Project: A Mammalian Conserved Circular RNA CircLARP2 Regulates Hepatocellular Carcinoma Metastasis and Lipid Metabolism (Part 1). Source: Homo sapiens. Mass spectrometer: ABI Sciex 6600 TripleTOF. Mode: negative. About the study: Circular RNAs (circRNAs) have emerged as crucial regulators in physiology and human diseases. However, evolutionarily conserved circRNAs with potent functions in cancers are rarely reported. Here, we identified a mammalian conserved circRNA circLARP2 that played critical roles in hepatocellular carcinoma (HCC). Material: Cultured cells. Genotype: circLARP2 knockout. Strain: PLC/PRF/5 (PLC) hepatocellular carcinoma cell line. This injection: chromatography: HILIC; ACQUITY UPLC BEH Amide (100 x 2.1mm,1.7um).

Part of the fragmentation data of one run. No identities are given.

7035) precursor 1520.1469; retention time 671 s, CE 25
25-100%	327.234; 774.547; 283.244
5-25%	464.317; 775.555; 328.237; 446.307; 331.265; 229.196
0-5%	776.553; 78.958; 279.235; 284.247; 196.038

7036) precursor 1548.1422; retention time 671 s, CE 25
25-100%	327.234; 774.548; 283.244; 464.316
5-25%	281.250; 775.548; 446.306
0-5%	728.573; 1507.200; 229.196; 1190.038; 78.958; 676.880; 90.527

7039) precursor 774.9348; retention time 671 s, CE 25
25-100%	327.234; 283.244; 464.317
5-25%	328.238; 446.306; 229.197; 284.248; 140.011
0-5%	465.319; 196.038; 78.958; 267.271; 191.180

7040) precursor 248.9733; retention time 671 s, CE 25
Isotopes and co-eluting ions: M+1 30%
25-100%	248.974
0-5%	217.858

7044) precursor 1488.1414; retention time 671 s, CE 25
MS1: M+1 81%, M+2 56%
25-100%	279.234; 742.543; 281.249; 283.265
5-25%	307.266; 140.011; 768.555; 255.234; 280.237
0-5%	743.544; 480.308; 282.254; 281.282; 196.039

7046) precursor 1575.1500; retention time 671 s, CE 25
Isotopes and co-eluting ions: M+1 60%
25-100%	327.234; 775.551; 774.541; 283.243; 464.317; 328.238
5-25%	301.904; 281.250; 465.321; 698.340; 446.306; 209.877; 1433.253; 174.181

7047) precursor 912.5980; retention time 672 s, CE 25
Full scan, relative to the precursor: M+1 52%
25-100%	112.985
5-25%	301.947; 279.279; 484.822

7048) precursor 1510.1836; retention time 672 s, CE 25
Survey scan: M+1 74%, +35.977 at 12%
25-100%	255.234; 704.563; 730.578
5-25%	281.249
0-5%	492.349; 466.331; 256.237; 764.579; 729.569; 790.595; 227.202; 448.323; 730.725

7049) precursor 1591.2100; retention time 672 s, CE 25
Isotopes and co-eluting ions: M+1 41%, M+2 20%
25-100%	281.249; 255.234; 784.591; 730.579; 785.592; 295.265; 731.578; 282.252
5-25%	256.238; 301.903; 296.271; 267.233; 150.201; 1404.240

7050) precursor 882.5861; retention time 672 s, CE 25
25-100%	281.249; 822.606; 305.250; 333.281; 255.234; 359.297; 112.985; 309.282
5-25%	279.235; 307.265; 168.043; 335.298
0-5%	331.268; 345.095

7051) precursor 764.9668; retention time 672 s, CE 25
25-100%	255.234; 704.563
5-25%	256.238; 705.566; 466.331
0-5%	227.202; 448.321

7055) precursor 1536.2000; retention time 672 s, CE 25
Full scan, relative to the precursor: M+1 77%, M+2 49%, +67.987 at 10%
25-100%	730.578; 255.234; 281.249
5-25%	731.582; 492.346
0-5%	282.253; 790.605; 256.238; 729.564; 466.333; 474.338

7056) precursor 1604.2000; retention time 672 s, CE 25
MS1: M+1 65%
25-100%	112.985
5-25%	281.249; 255.233; 730.584; 256.234; 124.042; 268.573; 570.652; 215.405; 540.248; 192.484; 525.470; 279.499; 111.449

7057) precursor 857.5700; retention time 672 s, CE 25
25-100%	305.250; 797.593; 306.253; 283.265; 281.249
5-25%	284.269; 307.266; 282.252; 279.233; 112.985; 308.268; 333.281; 334.282; 255.234

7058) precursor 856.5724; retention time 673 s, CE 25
25-100%	305.250; 796.589; 283.265; 281.249
5-25%	307.266; 333.281; 279.234; 255.234; 112.985; 508.343; 309.281
0-5%	168.042; 224.069

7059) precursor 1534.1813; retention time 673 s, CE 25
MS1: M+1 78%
25-100%	281.249; 255.234; 728.562; 730.578
5-25%	754.580; 704.566; 464.316; 301.904; 327.235; 253.218; 788.561
0-5%	774.533; 461.762; 282.250

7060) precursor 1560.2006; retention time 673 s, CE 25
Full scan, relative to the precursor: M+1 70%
25-100%	281.250; 754.579; 730.578; 255.234
0-5%	490.335; 774.542; 282.254; 327.235; 307.265; 255.262; 492.354; 472.323; 755.586

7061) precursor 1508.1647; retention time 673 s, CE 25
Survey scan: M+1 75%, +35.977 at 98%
25-100%	255.234; 281.249; 728.567; 704.563; 730.586
5-25%	301.898; 762.542; 372.009; 239.276; 209.608; 80.388

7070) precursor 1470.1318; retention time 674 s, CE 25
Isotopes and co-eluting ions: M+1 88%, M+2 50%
25-100%	305.250; 724.531
5-25%	436.285
0-5%	331.264; 418.273; 750.552; 306.253; 725.532

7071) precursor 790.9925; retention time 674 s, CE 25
25-100%	255.234; 281.250; 730.579
5-25%	731.582; 256.237; 492.349; 282.253
0-5%	466.332; 474.338

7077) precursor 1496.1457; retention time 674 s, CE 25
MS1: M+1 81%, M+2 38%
25-100%	305.250; 331.266; 750.547
5-25%	436.286; 724.530; 462.299; 327.235; 306.251; 301.905; 303.233; 283.243; 776.561
0-5%	775.557; 639.233

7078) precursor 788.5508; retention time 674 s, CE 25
25-100%	281.250; 728.563
5-25%	253.218; 255.234; 464.316
0-5%	283.266; 701.515; 446.307; 419.258; 152.996

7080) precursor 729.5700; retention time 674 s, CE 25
25-100%	281.250; 255.234; 282.253
5-25%	729.566; 253.218
0-5%	269.250; 466.336; 492.349; 465.320; 256.236; 254.221

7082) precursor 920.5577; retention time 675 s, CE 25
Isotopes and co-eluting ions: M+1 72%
25-100%	174.956
5-25%	146.961
0-5%	118.965; 423.744; 528.930; 349.018; 231.856

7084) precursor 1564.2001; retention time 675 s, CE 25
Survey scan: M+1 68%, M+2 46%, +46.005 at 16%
25-100%	281.249; 255.234; 730.578; 758.578; 282.252
5-25%	757.597; 731.584; 295.267; 732.586; 267.235; 756.598; 256.236; 269.250; 305.250

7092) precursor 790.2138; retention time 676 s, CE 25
25-100%	281.250; 730.579; 255.234
5-25%	466.333
0-5%	492.348; 253.218; 448.324

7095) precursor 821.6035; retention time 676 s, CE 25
25-100%	282.254; 761.586; 283.262; 281.247; 267.233; 193.110
5-25%	85.947

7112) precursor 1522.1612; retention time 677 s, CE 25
25-100%	357.281; 776.562
5-25%	327.235; 305.251; 331.264; 436.284; 750.548; 775.550; 328.237
0-5%	716.560; 283.244; 730.579; 418.275; 140.011

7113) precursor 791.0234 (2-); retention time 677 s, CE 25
25-100%	281.250; 730.579; 731.583; 255.234
5-25%	282.253; 466.332
0-5%	253.218; 256.237; 492.349; 448.322; 467.335

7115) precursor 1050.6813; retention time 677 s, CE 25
25-100%	1050.682
5-25%	761.492; 846.361; 532.090; 928.298; 220.770; 637.248

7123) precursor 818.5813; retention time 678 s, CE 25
25-100%	281.249; 758.593; 282.253; 283.260
5-25%	355.266; 267.234; 269.249; 295.265; 255.234
0-5%	818.573; 493.352; 494.355; 305.248; 757.599

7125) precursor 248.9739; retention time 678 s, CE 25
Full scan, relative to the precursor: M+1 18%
25-100%	248.974
0-5%	191.897; 170.106

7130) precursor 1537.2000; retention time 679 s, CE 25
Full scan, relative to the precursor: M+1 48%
25-100%	281.250; 730.578; 731.582; 282.253
5-25%	255.234; 466.332; 253.219; 256.237
0-5%	791.609; 790.600; 467.337

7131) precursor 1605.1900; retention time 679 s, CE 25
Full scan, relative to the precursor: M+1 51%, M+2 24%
25-100%	112.985
5-25%	281.249; 731.578; 99.470
0-5%	137.879; 684.494; 83.239; 353.789; 184.003; 81.148; 245.051

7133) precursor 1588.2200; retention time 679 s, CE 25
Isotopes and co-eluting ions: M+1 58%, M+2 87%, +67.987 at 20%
25-100%	281.249; 756.594
5-25%	303.234; 731.586; 782.604; 781.600; 282.253; 304.239; 327.234; 732.582; 730.586; 492.346
0-5%	755.586; 307.268

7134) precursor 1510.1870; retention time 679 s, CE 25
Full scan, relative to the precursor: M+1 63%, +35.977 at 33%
25-100%	255.234; 730.580; 704.558; 281.250
5-25%	466.334; 305.251; 92.699; 550.888; 148.145; 117.725; 154.549; 152.051; 129.791

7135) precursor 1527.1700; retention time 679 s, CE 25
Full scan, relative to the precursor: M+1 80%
25-100%	303.234; 281.250; 730.576; 297.284; 780.560
5-25%	731.580; 259.383; 788.170; 913.957; 350.843; 158.479; 285.669

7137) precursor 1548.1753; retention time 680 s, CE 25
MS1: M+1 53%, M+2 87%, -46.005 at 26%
25-100%	357.282; 776.563
5-25%	802.582; 327.234; 281.250; 301.900; 436.287; 269.250; 231.935
0-5%	1451.118; 119.045; 98.111; 88.932; 244.361

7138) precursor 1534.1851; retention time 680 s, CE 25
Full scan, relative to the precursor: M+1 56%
25-100%	281.249; 728.555; 730.573
5-25%	255.233; 253.219; 788.553; 355.266; 218.299; 702.912; 235.043; 197.880; 832.055; 204.027; 99.790

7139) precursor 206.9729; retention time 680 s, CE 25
25-100%	162.983; 206.973
5-25%	118.992

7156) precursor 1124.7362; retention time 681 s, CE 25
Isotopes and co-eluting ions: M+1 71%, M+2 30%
25-100%	1078.733; 179.056; 161.045; 89.024; 143.034; 113.024; 221.066; 101.023; 263.078; 592.573; 119.034
5-25%	754.628; 100.971

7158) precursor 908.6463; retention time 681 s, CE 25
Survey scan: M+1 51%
25-100%	112.985; 281.249; 848.618; 255.234; 359.298; 331.267
5-25%	385.312; 305.249; 309.281; 722.702

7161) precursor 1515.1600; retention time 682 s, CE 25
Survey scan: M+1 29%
25-100%	281.250; 307.265; 279.234; 283.264; 742.543; 743.548; 255.234; 280.238; 769.562; 308.269
5-25%	768.557; 282.254; 305.251; 284.270

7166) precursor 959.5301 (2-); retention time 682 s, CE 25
25-100%	290.089; 87.008; 959.528
5-25%	142.051; 301.900; 291.092; 1626.365; 168.066; 1615.716; 124.149; 461.713; 114.555; 108.138; 248.370

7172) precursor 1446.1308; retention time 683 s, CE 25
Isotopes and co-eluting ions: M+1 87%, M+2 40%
25-100%	255.234; 281.250; 700.532
5-25%	674.517; 436.285
0-5%	462.301; 227.201; 217.857; 301.978; 1248.650; 985.559; 504.419; 298.258; 97.028

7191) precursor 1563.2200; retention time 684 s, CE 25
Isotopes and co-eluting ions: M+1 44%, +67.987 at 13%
25-100%	281.250; 282.253; 730.576; 731.585
5-25%	757.601; 756.590; 255.234; 301.953; 329.249; 283.263; 307.266
0-5%	757.731; 137.812; 305.253

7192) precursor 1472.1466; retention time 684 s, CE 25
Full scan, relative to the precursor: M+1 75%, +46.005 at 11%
25-100%	281.250; 255.234; 700.532
5-25%	305.249; 701.535; 436.285
0-5%	462.302; 418.269; 282.252; 700.670; 256.235; 78.958; 444.287; 306.253

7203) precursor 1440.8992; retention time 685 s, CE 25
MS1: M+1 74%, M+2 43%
25-100%	290.088; 87.008; 1440.896
5-25%	301.952; 101.023; 1361.478; 281.249; 412.360; 470.873; 83.059; 139.895; 93.888

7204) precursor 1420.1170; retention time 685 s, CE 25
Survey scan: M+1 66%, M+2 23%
25-100%	255.234; 674.518; 281.249
5-25%	700.535; 436.284; 301.904; 340.243; 256.238; 227.203; 1155.284; 572.790; 1193.648; 418.444; 540.935

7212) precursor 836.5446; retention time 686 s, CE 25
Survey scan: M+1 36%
25-100%	305.249; 281.250; 768.554; 700.529; 283.265
5-25%	307.266; 255.234
0-5%	152.995; 112.985; 419.258; 381.830; 177.873; 257.036

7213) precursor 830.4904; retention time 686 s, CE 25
25-100%	281.250; 830.487
5-25%	770.573; 520.237; 279.234
0-5%	255.233; 355.266; 411.207; 506.324; 546.251; 307.263; 223.964; 164.926; 283.264

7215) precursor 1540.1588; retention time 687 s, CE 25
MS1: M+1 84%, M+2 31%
25-100%	281.250; 305.250; 700.534; 255.234
5-25%	768.549; 283.265; 282.254; 307.265; 990.295; 92.073; 1505.774; 726.547; 1328.016; 786.692

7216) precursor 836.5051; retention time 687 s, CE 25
25-100%	305.249; 281.250; 283.265; 768.557; 700.528; 255.234
5-25%	307.266; 790.492; 480.305
0-5%	436.287; 723.976; 419.260; 727.684; 115.842

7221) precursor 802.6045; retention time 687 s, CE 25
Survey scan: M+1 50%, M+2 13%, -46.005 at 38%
25-100%	281.250; 742.578; 357.281
5-25%	478.333; 269.249
0-5%	462.303; 253.218; 460.324; 715.536

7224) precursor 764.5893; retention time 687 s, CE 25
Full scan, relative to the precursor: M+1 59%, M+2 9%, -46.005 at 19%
25-100%	255.234; 704.564; 331.265; 303.234
5-25%	466.332; 305.248
0-5%	450.301; 227.203; 478.334; 319.263; 301.903; 256.237; 259.244

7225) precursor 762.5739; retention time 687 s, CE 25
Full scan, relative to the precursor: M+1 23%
25-100%	255.234; 702.547; 329.250
5-25%	253.218; 301.903; 285.259; 464.312; 450.301
0-5%	315.235; 446.306; 227.201; 75.054; 190.838; 544.310

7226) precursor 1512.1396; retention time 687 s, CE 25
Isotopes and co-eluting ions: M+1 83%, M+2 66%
25-100%	281.250; 700.531; 255.234
5-25%	436.286
0-5%	418.273; 301.896; 265.294

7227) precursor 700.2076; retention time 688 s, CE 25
25-100%	281.249
5-25%	255.234; 436.284
0-5%	418.273

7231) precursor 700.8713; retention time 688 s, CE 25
25-100%	281.249
5-25%	255.234; 282.253; 436.284
0-5%	418.275

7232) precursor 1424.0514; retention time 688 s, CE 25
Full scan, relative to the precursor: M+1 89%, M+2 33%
25-100%	281.250; 700.531
5-25%	255.234; 436.285
0-5%	1424.061; 253.219; 418.274

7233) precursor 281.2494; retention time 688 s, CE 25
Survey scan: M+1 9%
25-100%	281.250
0-5%	170.658

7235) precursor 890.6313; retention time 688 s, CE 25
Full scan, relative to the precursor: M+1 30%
25-100%	355.266; 830.613
5-25%	339.328; 311.275; 492.348; 152.995; 78.958; 301.900
0-5%	309.951; 803.555; 486.389; 118.960; 152.978; 257.225

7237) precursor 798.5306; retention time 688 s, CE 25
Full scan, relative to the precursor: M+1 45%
25-100%	281.250; 267.233; 730.542; 305.249; 306.253; 283.265; 269.250
5-25%	307.257; 284.268; 96.960; 295.264; 285.273; 255.236; 89.024

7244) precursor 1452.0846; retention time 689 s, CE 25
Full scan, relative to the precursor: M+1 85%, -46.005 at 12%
25-100%	303.234; 281.250; 750.548; 700.532
5-25%	464.316; 255.234; 259.243; 436.283
0-5%	446.305; 282.254; 701.531; 418.275; 78.958; 751.550

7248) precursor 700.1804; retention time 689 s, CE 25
25-100%	281.249
5-25%	255.234; 436.284
0-5%	418.275; 253.218

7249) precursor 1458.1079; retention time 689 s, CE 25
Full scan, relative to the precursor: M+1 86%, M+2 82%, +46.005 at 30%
25-100%	281.250
5-25%	700.534; 295.265; 255.233; 756.563
0-5%	730.544; 436.284; 267.234; 726.552; 282.252; 1338.257; 1418.719; 531.807

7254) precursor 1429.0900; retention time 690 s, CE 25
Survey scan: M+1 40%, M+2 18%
25-100%	281.250; 282.253
5-25%	727.550; 700.530; 726.548; 701.536; 255.234
0-5%	462.300; 436.286; 253.219; 444.291

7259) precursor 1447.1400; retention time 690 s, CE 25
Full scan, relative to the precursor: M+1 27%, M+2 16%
25-100%	281.250; 700.529; 282.253
5-25%	701.538; 255.234; 436.284
0-5%	256.237; 253.219; 301.951; 78.958; 808.951

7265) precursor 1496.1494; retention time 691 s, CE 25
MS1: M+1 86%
25-100%	281.250; 303.234; 750.547
5-25%	700.530; 305.251; 726.543; 464.321; 283.265; 255.234; 259.243; 504.865; 277.699

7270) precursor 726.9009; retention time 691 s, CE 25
25-100%	281.249
5-25%	282.253; 462.301
0-5%	444.291

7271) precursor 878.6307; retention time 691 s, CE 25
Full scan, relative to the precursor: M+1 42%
25-100%	818.605; 357.282; 327.235; 329.251
5-25%	183.039; 435.700; 89.988; 329.784; 153.056

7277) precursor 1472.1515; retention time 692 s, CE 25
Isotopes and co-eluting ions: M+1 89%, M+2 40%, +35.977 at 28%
25-100%	281.249; 700.532
5-25%	726.544; 282.255; 255.233; 253.218; 436.283
0-5%	305.249; 701.529; 306.251; 301.949; 769.553

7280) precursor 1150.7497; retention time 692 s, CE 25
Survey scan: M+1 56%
25-100%	1104.749; 89.024; 179.055; 161.044; 101.023; 113.024; 143.034; 735.703; 721.963; 655.523

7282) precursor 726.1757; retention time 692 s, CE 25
25-100%	281.250
5-25%	462.301
0-5%	444.289

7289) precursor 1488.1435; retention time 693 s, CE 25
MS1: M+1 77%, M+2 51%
25-100%	281.249; 700.531
5-25%	253.219; 726.550; 255.234; 436.285
0-5%	282.254

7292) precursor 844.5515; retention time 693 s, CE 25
25-100%	293.250; 784.591; 329.250; 281.249; 283.265
5-25%	307.265; 776.559; 295.266; 279.234; 464.318; 321.281
0-5%	269.249; 508.345; 308.269

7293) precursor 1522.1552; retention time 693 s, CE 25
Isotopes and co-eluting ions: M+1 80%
25-100%	303.234; 281.249; 750.552; 329.251
5-25%	726.543; 464.317; 305.250; 304.238; 776.562; 751.548; 671.501; 301.872; 885.936; 83.799

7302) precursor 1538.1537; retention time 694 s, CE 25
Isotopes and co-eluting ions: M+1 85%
25-100%	303.234; 750.548
5-25%	281.249; 329.250; 464.316; 776.564; 259.245; 446.310
0-5%	304.238; 726.558; 376.268; 768.560; 140.012; 305.251

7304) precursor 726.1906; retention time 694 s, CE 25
25-100%	281.250
5-25%	462.301
0-5%	444.291

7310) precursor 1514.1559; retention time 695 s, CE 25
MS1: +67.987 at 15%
25-100%	281.250; 726.548
5-25%	462.301
0-5%	700.530; 282.253; 444.292; 303.234

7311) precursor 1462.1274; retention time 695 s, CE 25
25-100%	281.249; 700.531
5-25%	255.233; 253.217; 282.253; 436.284
0-5%	701.535; 702.540; 1200.461; 728.558

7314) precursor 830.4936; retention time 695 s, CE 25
25-100%	770.630
5-25%	168.043; 281.250; 78.958
0-5%	769.625; 830.488; 169.046

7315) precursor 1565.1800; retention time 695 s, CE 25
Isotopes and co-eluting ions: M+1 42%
25-100%	329.249; 777.561; 776.562; 330.252; 303.235
5-25%	464.317; 743.612; 255.234; 281.249; 329.289; 304.238; 144.984; 509.959; 550.926

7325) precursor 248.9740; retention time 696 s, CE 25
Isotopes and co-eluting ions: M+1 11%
25-100%	248.974
0-5%	95.907

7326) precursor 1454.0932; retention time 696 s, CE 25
25-100%	281.250; 290.089; 87.008; 726.548
5-25%	101.024; 291.093; 142.051; 113.024; 303.232; 100.039; 89.024; 143.035; 462.302; 1162.805

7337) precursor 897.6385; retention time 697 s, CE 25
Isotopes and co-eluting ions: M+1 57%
25-100%	112.985
5-25%	769.628
0-5%	282.254; 191.941; 347.294; 224.129; 309.909

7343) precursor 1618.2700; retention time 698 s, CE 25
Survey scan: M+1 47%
25-100%	769.626; 770.630; 281.249
5-25%	168.043; 743.615; 78.958; 744.609; 772.589; 309.280; 773.596; 255.235; 283.266; 769.468
0-5%	282.253

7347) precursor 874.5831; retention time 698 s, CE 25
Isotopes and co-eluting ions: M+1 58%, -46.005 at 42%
25-100%	112.985
5-25%	301.904; 281.250; 255.235; 551.549; 608.246; 677.755; 512.615
0-5%	537.746; 292.768; 145.821

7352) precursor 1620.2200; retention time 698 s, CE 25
25-100%	281.249; 772.589; 283.265; 255.234
5-25%	309.281
0-5%	508.341; 168.043; 832.619; 773.593; 770.622; 746.574; 282.252; 771.627

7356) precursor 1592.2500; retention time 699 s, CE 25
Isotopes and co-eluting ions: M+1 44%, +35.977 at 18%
25-100%	743.610; 744.612; 281.249; 772.585
5-25%	168.042; 283.264; 255.234; 78.958; 773.593; 770.634; 282.252; 769.628; 301.897
0-5%	329.251

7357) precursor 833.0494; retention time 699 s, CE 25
25-100%	281.250; 283.265; 772.589
5-25%	255.234; 309.281; 773.594; 282.253; 508.342
0-5%	284.268; 168.043
